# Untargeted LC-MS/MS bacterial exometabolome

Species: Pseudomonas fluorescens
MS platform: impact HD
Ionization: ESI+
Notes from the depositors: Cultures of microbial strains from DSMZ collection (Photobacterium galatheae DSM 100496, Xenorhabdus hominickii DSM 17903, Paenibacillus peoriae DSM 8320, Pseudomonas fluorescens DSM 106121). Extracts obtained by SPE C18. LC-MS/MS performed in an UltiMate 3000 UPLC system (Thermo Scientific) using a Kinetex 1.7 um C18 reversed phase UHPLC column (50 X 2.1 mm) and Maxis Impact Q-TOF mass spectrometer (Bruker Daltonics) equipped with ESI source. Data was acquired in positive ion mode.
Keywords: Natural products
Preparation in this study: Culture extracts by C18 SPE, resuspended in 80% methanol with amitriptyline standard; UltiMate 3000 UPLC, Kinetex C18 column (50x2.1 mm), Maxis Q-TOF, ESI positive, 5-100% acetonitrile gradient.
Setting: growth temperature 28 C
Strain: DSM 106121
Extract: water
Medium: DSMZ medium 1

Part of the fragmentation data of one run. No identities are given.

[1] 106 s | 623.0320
331.941:102
393.962:190
413.968:130
415.965:112
455.980:134
475.988:158
477.983:298
540.003:749
558.014:255
623.032:999

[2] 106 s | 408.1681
70.014:250
84.033:51
119.010:67
120.041:73
136.039:562
137.041:67
148.027:75
235.086:77
245.092:999
246.094:144

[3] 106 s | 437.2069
86.049:105
102.012:33
110.030:545
120.042:45
129.065:42
156.044:999
157.046:70
181.029:34
201.099:55
437.209:276

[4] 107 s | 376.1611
83.997:611
86.049:492
102.012:999
110.030:386
129.064:265
132.064:579
181.032:352
197.103:340
199.044:316
217.057:923

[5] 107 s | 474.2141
86.013:124
86.050:185
129.064:55
145.027:46
173.026:66
189.059:999
190.062:92
281.122:147
428.186:68
472.178:66

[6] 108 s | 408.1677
70.014:218
86.050:45
119.010:44
120.041:96
136.040:589
137.042:56
148.025:41
235.088:45
245.092:999
246.096:100

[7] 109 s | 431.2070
83.997:99
86.014:317
86.050:199
102.011:109
130.013:132
143.047:175
171.046:290
205.057:198
318.115:999
319.119:145

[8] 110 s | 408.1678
70.014:186
120.041:87
136.039:533
137.042:71
147.009:72
148.026:103
233.104:51
235.088:64
245.092:999
246.095:150

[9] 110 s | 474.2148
86.013:120
86.049:167
129.066:59
145.027:59
173.026:54
189.059:999
190.063:101
201.097:40
245.093:38
281.123:59

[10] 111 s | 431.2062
86.013:555
86.050:281
143.047:419
157.065:254
171.046:541
173.026:180
205.057:358
318.115:999
319.119:196
431.207:180

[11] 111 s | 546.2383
70.014:115
129.065:107
157.063:186
185.063:323
187.079:290
189.059:150
203.077:165
235.071:434
332.132:999
333.134:132

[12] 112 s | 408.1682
70.014:202
120.041:103
136.039:517
147.009:39
148.026:59
227.076:32
233.107:66
235.086:38
245.092:999
246.095:89

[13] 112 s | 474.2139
86.013:141
86.050:134
129.064:46
171.046:44
173.026:46
189.059:999
190.062:104
201.095:34
245.092:35
281.123:73

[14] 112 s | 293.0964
83.996:168
119.009:117
120.042:252
123.004:162
136.039:999
146.025:108
150.935:122
165.023:333
174.026:115
182.053:128

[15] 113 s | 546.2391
70.014:103
129.064:114
157.064:242
185.065:345
187.079:369
189.059:180
203.077:152
235.070:439
332.132:999
333.135:211

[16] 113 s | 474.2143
86.013:141
86.049:201
129.064:51
145.026:53
173.027:46
189.059:999
190.062:103
201.098:59
245.093:45
281.122:54

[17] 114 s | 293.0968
83.997:218
119.009:106
120.041:157
123.005:155
136.039:999
147.010:85
150.935:93
165.023:296
174.025:121
182.052:158

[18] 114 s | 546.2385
70.014:152
157.064:244
185.063:432
187.080:314
189.058:170
203.075:162
217.057:141
235.070:419
332.131:999
333.134:216

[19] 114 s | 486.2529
84.033:368
86.050:475
129.065:618
130.049:504
147.078:772
189.059:257
227.042:266
260.177:493
442.267:478
486.251:999

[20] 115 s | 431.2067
70.014:456
86.013:515
86.050:368
102.012:379
143.046:413
157.064:458
171.046:612
201.097:349
205.056:325
318.115:999

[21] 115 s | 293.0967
83.998:204
119.010:120
120.041:165
123.006:171
136.039:999
137.043:95
165.024:280
174.025:100
182.052:122
202.059:71

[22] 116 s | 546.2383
70.015:136
129.064:130
157.064:221
185.063:365
187.080:395
189.059:207
203.076:118
235.070:402
332.132:999
333.135:187

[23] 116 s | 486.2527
84.033:205
86.049:364
129.064:434
130.049:413
147.078:622
155.047:300
189.058:432
260.176:355
442.272:457
486.252:999

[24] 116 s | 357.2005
70.014:353
86.050:230
130.014:180
139.051:261
147.042:345
167.051:230
209.067:179
244.109:799
245.092:999
317.032:241

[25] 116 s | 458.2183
70.014:381
84.033:211
86.050:275
127.050:525
129.064:353
155.049:687
187.080:679
195.047:210
244.109:262
270.090:999

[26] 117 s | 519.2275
102.013:296
148.026:285
197.102:516
215.114:999
231.075:235
241.062:357
243.113:210
259.072:533
277.084:208
293.098:213

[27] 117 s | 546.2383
70.014:132
157.066:288
185.064:350
187.080:283
189.059:176
203.076:101
235.070:394
245.057:84
332.132:999
333.136:177

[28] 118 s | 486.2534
84.033:276
86.050:373
129.065:661
130.049:428
147.079:594
155.049:403
189.059:384
260.176:592
442.270:363
486.251:999

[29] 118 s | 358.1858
70.013:225
83.997:136
86.050:244
139.051:147
147.042:237
167.051:168
209.067:170
244.108:401
245.092:999
317.031:162

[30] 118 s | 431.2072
86.013:411
86.049:507
102.013:447
129.064:451
157.064:880
171.046:739
173.026:463
185.064:620
227.080:446
318.115:999

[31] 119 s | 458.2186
70.014:571
86.049:323
127.049:398
129.065:353
155.049:658
169.103:331
173.063:272
187.080:585
198.096:292
270.090:999

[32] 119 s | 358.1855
70.014:249
83.997:139
86.051:102
139.051:159
147.042:132
167.052:122
209.067:161
244.108:241
245.092:999
246.094:130

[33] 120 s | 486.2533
84.033:307
86.050:462
129.064:544
130.049:539
147.078:999
189.059:324
260.178:410
442.271:360
444.275:345
486.254:992

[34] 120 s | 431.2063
86.014:396
102.012:523
143.045:427
157.064:734
171.045:374
173.026:435
185.063:627
199.081:455
243.111:448
318.114:999

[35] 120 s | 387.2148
83.998:526
84.033:816
86.049:918
102.012:462
110.056:926
129.065:502
155.085:999
159.043:609
167.050:914
215.115:575

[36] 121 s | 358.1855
70.014:237
86.050:161
130.014:165
139.051:185
147.043:124
209.067:108
226.095:98
244.107:221
245.092:999
246.097:127

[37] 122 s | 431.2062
70.014:434
102.012:493
129.066:508
132.065:553
157.065:999
171.045:427
185.063:526
199.082:613
229.094:472
318.115:734

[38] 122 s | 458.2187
70.014:453
86.050:250
127.047:334
129.065:433
155.049:755
169.104:243
173.062:305
187.080:693
201.097:277
270.091:999

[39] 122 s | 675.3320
226.095:30
241.107:67
269.107:49
286.133:34
332.135:44
528.271:25
529.266:31
546.286:62
658.310:100
675.332:999

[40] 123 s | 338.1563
83.997:205
86.013:180
102.011:192
120.042:796
130.012:224
148.026:195
189.059:999
241.107:231
258.136:330
286.134:531

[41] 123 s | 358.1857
70.014:230
86.050:179
133.025:80
139.051:106
147.042:87
167.050:79
209.068:95
244.108:96
245.092:999
246.095:129

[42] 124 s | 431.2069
86.049:410
102.011:507
129.065:405
157.064:999
171.045:409
185.064:872
199.081:518
227.078:451
318.115:583
344.170:439

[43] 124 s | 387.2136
84.034:999
86.049:628
102.012:556
110.055:810
129.064:400
155.084:833
167.051:643
215.115:560
326.196:454
343.220:536

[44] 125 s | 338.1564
83.997:384
86.014:213
102.012:338
120.041:678
130.012:322
148.026:243
189.059:999
241.108:313
258.137:408
286.134:710

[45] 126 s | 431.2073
70.014:456
83.996:425
86.049:472
102.012:644
157.064:999
171.046:536
185.064:632
199.082:549
227.078:563
344.167:535

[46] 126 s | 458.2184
86.049:227
127.048:310
129.065:235
155.048:561
173.061:221
187.080:235
198.097:174
201.097:278
270.089:999
355.185:210

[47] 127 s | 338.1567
83.997:343
86.013:195
102.012:313
120.041:622
130.012:358
148.026:230
189.059:999
241.108:261
258.137:404
286.134:627

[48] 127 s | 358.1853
70.014:221
83.998:69
86.049:150
110.030:59
139.050:56
148.025:89
197.102:55
209.065:74
245.092:999
246.095:147

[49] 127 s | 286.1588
70.014:919
110.028:151
113.067:221
127.049:999
129.063:177
141.067:917
155.048:287
169.067:218
211.083:318
229.132:391

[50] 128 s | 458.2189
70.014:299
86.050:236
127.048:306
129.064:271
155.049:520
169.102:229
173.060:260
201.098:277
270.091:999
458.217:335

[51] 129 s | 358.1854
70.014:182
86.050:128
110.030:45
129.065:70
133.025:49
148.025:53
181.068:48
209.066:67
245.092:999
246.096:141

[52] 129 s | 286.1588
70.013:999
110.031:157
113.067:263
127.049:858
129.066:157
141.067:785
155.048:311
169.066:223
211.083:216
229.132:562

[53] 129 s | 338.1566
83.998:312
86.013:168
102.012:241
120.041:466
130.013:361
148.027:286
189.059:999
241.108:256
258.136:368
286.134:645

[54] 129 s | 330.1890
70.014:280
83.996:83
86.049:273
104.992:109
110.030:100
129.063:89
149.025:410
167.051:92
217.094:999
218.098:112

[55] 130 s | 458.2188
70.014:438
86.050:277
127.048:362
129.064:485
155.048:443
173.061:330
187.079:310
201.096:436
230.092:253
270.091:999

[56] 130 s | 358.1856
70.014:237
86.050:113
110.029:40
148.027:42
167.051:40
181.068:49
183.121:38
197.103:45
245.092:999
246.095:93

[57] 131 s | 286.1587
70.014:847
110.029:150
112.994:224
113.067:362
127.048:840
141.067:999
155.049:261
169.067:357
211.083:261
229.132:603

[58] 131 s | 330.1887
70.014:268
83.997:75
86.050:217
104.992:72
110.031:59
129.064:95
149.026:281
210.946:55
217.094:999
218.097:96

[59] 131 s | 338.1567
83.997:413
102.012:282
112.046:244
120.041:360
130.012:490
148.027:338
189.060:528
241.107:466
258.136:434
286.133:999

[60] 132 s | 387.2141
83.997:359
84.033:396
86.049:515
102.012:493
110.055:608
129.064:358
155.085:467
167.050:436
303.072:999
321.083:360
